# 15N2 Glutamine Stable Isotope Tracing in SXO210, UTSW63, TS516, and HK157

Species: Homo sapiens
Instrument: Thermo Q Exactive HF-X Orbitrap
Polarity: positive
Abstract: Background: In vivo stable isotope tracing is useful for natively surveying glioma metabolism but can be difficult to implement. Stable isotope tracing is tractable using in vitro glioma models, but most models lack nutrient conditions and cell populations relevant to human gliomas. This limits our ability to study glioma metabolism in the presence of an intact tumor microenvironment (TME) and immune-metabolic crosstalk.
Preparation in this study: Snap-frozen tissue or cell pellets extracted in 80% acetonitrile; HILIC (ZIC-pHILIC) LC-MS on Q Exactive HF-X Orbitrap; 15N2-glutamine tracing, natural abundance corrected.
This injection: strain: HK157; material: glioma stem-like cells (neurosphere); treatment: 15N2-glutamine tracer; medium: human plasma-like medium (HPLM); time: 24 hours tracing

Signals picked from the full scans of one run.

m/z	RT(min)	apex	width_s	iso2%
228.231	1.10	2.9e5	7	-
783.605	1.10	2.2e5	7	-
512.984	1.10	1.9e5	7	-
131.085	1.10	1.5e5	7	-
799.602	1.10	1.4e5	7	-
300.859	1.10	1.2e5	9	-
841.575	1.10	1.0e5	24	-
398.398	1.12	1.9e5	11	-
721.593	1.12	1.9e5	9	-
672.407	1.12	1.7e5	15	-
183.077	1.12	1.5e5	9	-
628.380	1.12	1.5e5	9	-
542.334	1.12	1.4e5	7	-
175.147	1.12	1.3e5	15	-
465.284	1.12	1.3e5	7	-
730.572	1.12	1.3e5	7	-
90.091	1.12	1.2e5	15	-
557.345	1.12	1.1e5	7	-
136.112	1.12	1.1e5	13	-
335.253	1.12	1.1e5	15	-
93.057	1.12	6.5e4	7	-
356.351	1.13	2.7e5	17	-
224.842	1.13	2.5e5	10	-
118.065	1.13	2.0e5	14	-
309.226	1.13	1.9e5	11	-
233.174	1.13	1.6e5	9	-
657.580	1.13	1.5e5	20	-
401.260	1.13	1.3e5	9	-
354.336	1.13	1.1e5	6	-
606.368	1.13	1.1e5	7	-
426.430	1.13	9.2e4	8	-
733.608	1.13	8.4e4	20	-
693.560	1.13	7.6e4	7	-
214.179	1.15	2.5e5	14	-
312.237	1.15	2.2e5	10	-
738.446	1.15	1.8e5	10	-
527.659	1.15	1.5e5	7	-
760.961	1.15	1.4e5	5	-
648.377	1.15	9.1e4	11	-
456.403	1.15	8.9e4	6	-
